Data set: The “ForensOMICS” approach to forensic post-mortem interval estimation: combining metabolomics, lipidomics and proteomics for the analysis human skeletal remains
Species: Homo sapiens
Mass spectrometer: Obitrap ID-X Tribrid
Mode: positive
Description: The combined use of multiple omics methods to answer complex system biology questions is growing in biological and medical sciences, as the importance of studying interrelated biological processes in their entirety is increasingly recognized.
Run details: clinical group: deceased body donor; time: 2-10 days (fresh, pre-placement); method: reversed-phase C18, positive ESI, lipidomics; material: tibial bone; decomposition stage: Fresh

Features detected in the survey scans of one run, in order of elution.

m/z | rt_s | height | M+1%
865.5979 | 607 | 5.7e5 | -
918.8056 | 608 | 1.5e6 | -
624.6302 | 608 | 7.2e5 | 50
452.3236 | 608 | 5.5e5 | -
817.6934 | 609 | 1.5e6 | 61
880.1156 | 609 | 9.9e5 | -
825.7014 | 609 | 5.5e5 | -
638.9746 | 609 | 5.4e5 | -
867.7494 | 609 | 2.0e6 | 38
997.8067 | 609 | 1.8e6 | -
760.6468 | 609 | 6.3e5 | -
893.7208 | 610 | 1.3e6 | -
579.4278 | 610 | 1.2e6 | -
821.5715 | 610 | 9.4e5 | -
834.6169 | 610 | 8.6e5 | -
919.7353 | 610 | 7.8e5 | -
812.6983 | 611 | 1.3e6 | 46
954.8311 | 611 | 1.2e6 | 44
850.7132 | 611 | 1.1e6 | -
1016.8539 | 611 | 6.3e5 | -
614.4501 | 611 | 5.4e5 | -
820.6015 | 611 | 5.2e5 | -
981.8546 | 612 | 5.3e5 | -
1019.8709 | 612 | 5.2e5 | -
647.4605 | 612 | 9.7e5 | -
572.4338 | 612 | 5.8e5 | -
946.8085 | 613 | 3.1e6 | 58
755.5330 | 613 | 1.3e6 | 92
620.6341 | 613 | 1.0e6 | 35
969.8191 | 613 | 5.2e5 | -
618.6199 | 613 | 2.3e6 | 49
850.7507 | 613 | 1.4e6 | -
980.8493 | 613 | 9.4e5 | -
985.8263 | 613 | 8.7e5 | -
1052.7681 | 613 | 8.3e5 | -
844.0870 | 613 | 7.5e5 | -
683.0005 | 613 | 6.0e5 | -
793.0672 | 613 | 5.9e5 | -
838.7120 | 613 | 5.9e5 | 68
533.7195 | 615 | 5.1e5 | -
895.7380 | 615 | 3.1e6 | 62
877.7698 | 615 | 1.6e6 | -
982.2793 | 615 | 7.6e5 | 44
696.6154 | 615 | 6.5e5 | 47
615.9584 | 616 | 1.9e6 | -
968.8109 | 616 | 8.9e5 | -
851.7545 | 616 | 8.3e5 | -
980.2797 | 616 | 6.4e5 | 89
926.8017 | 617 | 2.6e6 | 58
966.7971 | 617 | 1.5e6 | -
859.7019 | 617 | 7.9e5 | -
840.7581 | 618 | 8.4e5 | -
388.2560 | 618 | 5.7e5 | -
894.8076 | 619 | 8.0e5 | -
938.7818 | 619 | 6.2e5 | -
624.4572 | 619 | 6.1e5 | -
876.7663 | 620 | 3.1e6 | -
911.8077 | 620 | 3.0e6 | 14
1010.8599 | 620 | 2.8e6 | 61
902.7826 | 620 | 2.2e6 | 72
891.7046 | 620 | 9.4e5 | -
722.6309 | 620 | 9.0e5 | 42
967.8009 | 620 | 8.4e5 | -
824.6989 | 620 | 8.0e5 | 75
865.6905 | 620 | 7.5e5 | 56
1022.8591 | 620 | 5.9e5 | -
1039.8960 | 620 | 5.5e5 | -
939.8403 | 620 | 5.4e5 | -
884.7819 | 620 | 1.4e6 | 29
646.4705 | 620 | 9.1e5 | -
945.7933 | 620 | 7.3e5 | -
380.3389 | 620 | 7.3e5 | -
1081.8035 | 620 | 7.1e5 | -
749.0404 | 620 | 5.6e5 | -
548.3948 | 620 | 5.2e5 | -
944.7897 | 621 | 7.1e5 | -
425.3684 | 622 | 5.4e5 | -
912.7259 | 623 | 2.0e6 | -
726.5258 | 623 | 1.6e6 | -
906.8834 | 623 | 1.4e6 | -
698.6099 | 624 | 9.1e5 | -
1038.8907 | 624 | 7.8e5 | -
589.4842 | 624 | 6.4e5 | -
663.5724 | 624 | 5.9e5 | -
907.8864 | 625 | 1.0e6 | -
1012.8678 | 625 | 6.6e5 | -
680.5993 | 625 | 5.6e5 | -
573.4894 | 625 | 1.0e6 | -
968.8480 | 625 | 1.0e6 | -
927.7078 | 625 | 7.6e5 | 56
899.1380 | 625 | 6.6e5 | -
932.8815 | 626 | 1.1e6 | -
875.7553 | 626 | 1.0e6 | -
932.9032 | 626 | 1.4e6 | 59
873.7458 | 626 | 7.2e5 | -
523.4739 | 626 | 6.0e5 | -
814.0766 | 627 | 1.6e6 | -
777.5459 | 627 | 1.5e6 | -
799.5592 | 627 | 1.2e6 | -
712.5105 | 627 | 1.0e6 | -
879.6134 | 627 | 1.0e6 | -
836.5903 | 627 | 8.9e5 | -
989.8596 | 627 | 7.9e5 | -
953.7218 | 627 | 7.5e5 | -
969.8510 | 627 | 6.5e5 | -
1008.7426 | 627 | 5.7e5 | -
1003.8680 | 627 | 6.6e5 | 65
860.6679 | 627 | 6.4e5 | -
912.7325 | 628 | 2.0e6 | -
577.5207 | 628 | 8.4e5 | -
846.7586 | 628 | 7.6e5 | 84
914.5145 | 628 | 6.5e5 | -
920.6895 | 628 | 5.9e5 | -
940.8638 | 628 | 5.2e5 | -
699.5976 | 629 | 3.0e6 | 48
974.8381 | 629 | 1.4e6 | -
900.7677 | 629 | 1.3e6 | -
623.9559 | 629 | 1.3e6 | -
966.8350 | 629 | 1.2e6 | -
858.1026 | 629 | 1.2e6 | -
841.7331 | 629 | 1.1e6 | -
684.6153 | 629 | 1.0e6 | -
983.8100 | 629 | 1.0e6 | -
584.4750 | 629 | 9.4e5 | -
822.5753 | 629 | 5.9e5 | -
1140.8213 | 629 | 5.6e5 | -
705.0138 | 629 | 5.1e5 | -
868.7611 | 629 | 2.1e6 | -
948.7206 | 629 | 7.8e5 | -
1021.8854 | 629 | 7.1e5 | -
1025.8492 | 629 | 6.0e5 | -
672.6293 | 629 | 5.3e5 | -
945.6538 | 629 | 5.1e5 | -
872.7772 | 631 | 1.4e6 | 88
924.8227 | 631 | 7.9e5 | -
840.7303 | 631 | 1.6e6 | -
778.0480 | 631 | 1.4e6 | -
975.8423 | 631 | 1.2e6 | -
814.5783 | 631 | 1.1e6 | -
904.6967 | 631 | 9.8e5 | 39
867.7478 | 631 | 9.1e5 | -
1125.8299 | 631 | 7.2e5 | -
906.6708 | 631 | 6.1e5 | -
711.5070 | 632 | 2.4e6 | -
857.6011 | 632 | 1.8e6 | 38
647.5784 | 632 | 1.3e6 | 65
986.8388 | 632 | 1.3e6 | -
984.8237 | 632 | 1.2e6 | -
843.5861 | 632 | 1.0e6 | -
811.7233 | 632 | 1.0e6 | -
599.5053 | 632 | 9.9e5 | 39
999.8292 | 632 | 9.0e5 | -
901.6271 | 632 | 8.3e5 | -
880.6178 | 632 | 7.6e5 | -
526.3970 | 632 | 7.5e5 | -
967.8078 | 632 | 7.2e5 | -
949.7249 | 632 | 7.2e5 | -
689.5254 | 632 | 6.5e5 | -
878.6427 | 632 | 6.4e5 | -
624.4579 | 632 | 6.4e5 | -
800.5635 | 632 | 6.3e5 | -
749.0403 | 632 | 6.3e5 | -
739.6633 | 632 | 6.1e5 | -
727.0273 | 632 | 5.9e5 | -
854.6889 | 632 | 5.6e5 | -
367.3377 | 633 | 3.0e6 | 27
369.3535 | 633 | 2.8e6 | 28
845.7244 | 633 | 2.2e6 | 71
874.7514 | 633 | 1.8e6 | -
733.5200 | 633 | 1.8e6 | -
764.6751 | 633 | 1.5e6 | 52
810.7203 | 633 | 1.3e6 | -
869.7653 | 633 | 1.2e6 | -
992.7480 | 633 | 8.4e5 | -
1022.8954 | 633 | 8.0e5 | -
1055.2998 | 633 | 7.8e5 | 73
594.4468 | 633 | 7.7e5 | -
899.7921 | 633 | 7.5e5 | -
408.3701 | 633 | 6.3e5 | -
602.4449 | 633 | 6.0e5 | -
432.2821 | 633 | 5.8e5 | -
778.5502 | 633 | 5.7e5 | -
771.0532 | 633 | 5.6e5 | -
727.6261 | 633 | 5.6e5 | -
664.6052 | 634 | 7.2e5 | -
901.7717 | 634 | 6.1e5 | -
1054.2996 | 635 | 6.3e5 | -
922.8043 | 635 | 2.5e6 | -
948.8233 | 636 | 2.9e6 | 57
763.6659 | 636 | 2.7e6 | -
852.7671 | 636 | 5.1e5 | -
923.8103 | 637 | 1.0e6 | -
664.5763 | 637 | 1.2e6 | -
790.6916 | 637 | 1.1e6 | 53
987.8426 | 637 | 8.5e5 | -
867.7057 | 637 | 6.6e5 | 72
1008.8427 | 637 | 5.7e5 | -
804.6728 | 638 | 6.4e5 | 54
664.6619 | 639 | 8.1e5 | 57
981.8212 | 639 | 7.2e5 | -
788.6780 | 639 | 2.6e6 | 62
663.5729 | 639 | 2.4e6 | -
921.7514 | 639 | 1.9e6 | -
879.7860 | 639 | 1.4e6 | -
708.6309 | 639 | 1.3e6 | 47
894.7251 | 640 | 1.0e6 | -
816.7068 | 640 | 7.3e5 | -
652.6618 | 640 | 6.0e5 | 38
887.7338 | 641 | 8.6e5 | -
946.8038 | 642 | 1.7e6 | 89
814.5778 | 642 | 7.1e5 | -
904.7977 | 643 | 2.7e6 | 62
878.7820 | 643 | 2.5e6 | -
814.6935 | 643 | 1.6e6 | 62
951.8426 | 643 | 8.7e5 | -
452.3600 | 643 | 7.9e5 | -
902.1272 | 643 | 6.7e5 | -
893.7210 | 644 | 1.9e6 | -
664.6619 | 644 | 8.8e5 | -
972.8244 | 646 | 9.3e5 | -
868.7894 | 646 | 1.1e6 | -
885.7856 | 646 | 1.1e6 | -
929.7219 | 646 | 6.5e5 | -
930.8136 | 647 | 9.8e5 | -
850.7509 | 647 | 8.6e5 | -
752.6752 | 647 | 5.5e5 | -
724.6469 | 648 | 1.7e6 | 45
750.6626 | 648 | 1.5e6 | 57
876.7671 | 648 | 1.5e6 | 71
919.7359 | 649 | 1.5e6 | 45
854.7452 | 649 | 8.1e5 | -
973.8273 | 649 | 6.9e5 | -
968.8261 | 649 | 6.5e5 | -
955.7385 | 649 | 5.9e5 | 69
851.7546 | 649 | 5.3e5 | -
602.5244 | 650 | 6.5e5 | -
840.7091 | 652 | 8.8e5 | -
1129.3181 | 652 | 7.2e5 | 88
965.7835 | 652 | 5.2e5 | -
988.8548 | 653 | 2.6e6 | 59
902.7828 | 653 | 1.5e6 | -
551.5051 | 653 | 6.8e5 | -
969.8287 | 653 | 6.0e5 | -
1128.3176 | 653 | 5.9e5 | -
931.8146 | 653 | 7.2e5 | -
601.5209 | 655 | 1.5e6 | -
900.8042 | 655 | 1.5e6 | 39
874.7876 | 655 | 1.2e6 | 67
903.7855 | 655 | 9.6e5 | -
577.5212 | 655 | 7.3e5 | -
841.7119 | 655 | 6.7e5 | -
563.4046 | 655 | 5.3e5 | -
923.7677 | 656 | 2.9e6 | 65
712.6471 | 657 | 2.9e6 | 49
896.7921 | 660 | 3.2e6 | 52
922.8095 | 660 | 3.1e6 | 76
894.7714 | 660 | 2.4e6 | 86
856.7042 | 660 | 1.9e6 | 49
972.8595 | 660 | 1.0e6 | -
678.6778 | 660 | 7.0e5 | 50
535.9035 | 660 | 6.1e5 | -
957.8268 | 660 | 5.1e5 | -
921.7541 | 660 | 2.3e6 | -
950.8380 | 660 | 1.5e6 | -
794.7161 | 660 | 1.3e6 | -
743.6185 | 660 | 7.1e5 | 47
911.7556 | 660 | 6.4e5 | 60
920.7596 | 660 | 6.1e5 | -
770.6376 | 660 | 5.7e5 | 27
874.7575 | 661 | 6.3e5 | -
900.7750 | 662 | 1.2e6 | -
869.7221 | 663 | 1.7e6 | 67
906.8135 | 663 | 1.5e6 | -
769.6337 | 663 | 1.1e6 | -
579.9298 | 663 | 1.1e6 | -
895.7382 | 664 | 3.1e6 | 64
908.7357 | 664 | 2.8e6 | 68
949.8279 | 664 | 1.7e6 | -
795.6494 | 664 | 1.1e6 | 50
936.7675 | 664 | 7.0e5 | 69
973.8639 | 664 | 6.6e5 | -
483.3776 | 664 | 5.5e5 | -
899.7675 | 665 | 2.3e6 | -
948.8232 | 666 | 2.2e6 | -
821.6652 | 667 | 1.0e6 | -
846.7477 | 668 | 1.3e6 | -
941.7812 | 670 | 2.8e6 | 40
974.8407 | 670 | 2.3e6 | 76
976.8545 | 670 | 2.2e6 | 59
571.9322 | 670 | 1.5e6 | -
527.4041 | 670 | 1.4e6 | -
770.5523 | 670 | 1.3e6 | -
1002.8716 | 670 | 1.2e6 | 67
835.5880 | 670 | 1.2e6 | -
907.8174 | 670 | 1.0e6 | -
933.8331 | 670 | 9.8e5 | -
557.9167 | 670 | 8.2e5 | -
533.7197 | 670 | 7.3e5 | -
607.0972 | 670 | 6.9e5 | -
958.8452 | 670 | 6.9e5 | 67
658.4766 | 670 | 6.5e5 | -
880.7980 | 670 | 6.3e5 | -
592.4215 | 670 | 6.1e5 | -
822.6685 | 670 | 5.9e5 | 37
563.7392 | 670 | 5.9e5 | -
563.0703 | 670 | 5.7e5 | -
957.7541 | 670 | 5.3e5 | -
990.8715 | 670 | 1.9e6 | -
872.7642 | 670 | 1.1e6 | -
967.8002 | 670 | 5.5e5 | 60
871.7588 | 672 | 2.9e6 | -
967.8667 | 672 | 8.3e5 | -
505.3918 | 672 | 7.3e5 | -
847.6804 | 672 | 6.4e5 | 58
726.6630 | 672 | 5.1e5 | 55
922.7606 | 672 | 1.8e6 | -
790.5907 | 673 | 1.6e6 | -
615.4889 | 673 | 1.5e6 | -
540.4488 | 673 | 1.5e6 | 32
932.8293 | 673 | 1.3e6 | -
970.8435 | 673 | 1.1e6 | 72
1124.8268 | 673 | 8.6e5 | -
1008.7431 | 673 | 6.9e5 | 47
979.8740 | 673 | 6.0e5 | -
1052.7689 | 673 | 6.0e5 | -
422.3860 | 673 | 5.8e5 | -
1096.7951 | 673 | 5.7e5 | -
865.5978 | 673 | 5.5e5 | 43
1140.8224 | 673 | 5.5e5 | 49
689.5263 | 673 | 5.5e5 | -
752.6783 | 674 | 1.8e6 | 54
991.8753 | 674 | 1.2e6 | 43
780.7070 | 674 | 9.7e5 | 51
1036.7744 | 674 | 8.9e5 | 65
964.7168 | 674 | 6.0e5 | -
548.3953 | 674 | 5.1e5 | -
896.7678 | 676 | 2.8e6 | -
778.6943 | 676 | 2.6e6 | 56
806.7237 | 676 | 1.5e6 | 49
878.7829 | 676 | 1.5e6 | 65
549.9194 | 676 | 8.9e5 | -
710.6469 | 677 | 5.4e5 | 50
858.7198 | 678 | 2.3e6 | 53
832.7402 | 678 | 1.4e6 | 60
898.7745 | 678 | 5.8e5 | -
804.7098 | 679 | 2.8e6 | 55
886.7490 | 679 | 1.7e6 | 53
923.8466 | 679 | 1.4e6 | -
922.7785 | 679 | 3.2e6 | -
925.7858 | 679 | 1.8e6 | 53
830.7254 | 679 | 1.4e6 | -
951.8053 | 681 | 1.1e6 | -
885.7903 | 681 | 6.2e5 | -
950.8666 | 681 | 1.1e6 | -
976.8198 | 681 | 8.8e5 | -
949.7927 | 682 | 1.1e6 | -
974.8768 | 683 | 1.1e6 | 64
831.7287 | 683 | 8.2e5 | -
858.7569 | 683 | 7.7e5 | 58
950.8021 | 683 | 1.8e6 | -
948.7903 | 683 | 1.5e6 | -
952.8078 | 683 | 5.4e5 | -
535.4020 | 684 | 7.9e5 | -
708.5139 | 684 | 6.3e5 | -
977.8222 | 684 | 6.0e5 | -
938.7827 | 685 | 2.7e6 | 62
856.7414 | 685 | 1.0e6 | 73
771.6497 | 686 | 1.8e6 | 59
594.4473 | 687 | 6.9e5 | -
496.4229 | 687 | 1.5e6 | -
628.5014 | 687 | 1.1e6 | -
601.4733 | 687 | 9.4e5 | -
858.7197 | 687 | 8.8e5 | -
408.3703 | 687 | 7.4e5 | -
1125.8296 | 687 | 6.5e5 | -
733.5534 | 687 | 5.3e5 | -
867.7861 | 688 | 3.4e6 | -
857.6014 | 688 | 1.4e6 | -
1168.8533 | 688 | 1.4e6 | 52
902.1289 | 688 | 8.0e5 | -
734.5237 | 688 | 7.1e5 | -
1140.8216 | 688 | 6.8e5 | 48
1184.8486 | 688 | 6.6e5 | -
993.7509 | 688 | 6.4e5 | -
934.8458 | 688 | 6.2e5 | -
844.0869 | 688 | 5.7e5 | -
728.5907 | 688 | 5.7e5 | -
905.6980 | 688 | 5.6e5 | -
791.5965 | 688 | 5.4e5 | -
760.5799 | 688 | 5.1e5 | -
577.7459 | 689 | 5.5e5 | -
797.6651 | 690 | 3.1e6 | 59
897.7548 | 690 | 3.1e6 | 62
924.7745 | 690 | 1.6e6 | -
777.5463 | 690 | 1.2e6 | -
868.7896 | 690 | 9.7e5 | -
628.4651 | 690 | 8.1e5 | 43
592.7563 | 690 | 5.8e5 | -
860.7711 | 691 | 1.4e6 | 60
732.5490 | 691 | 1.2e6 | -
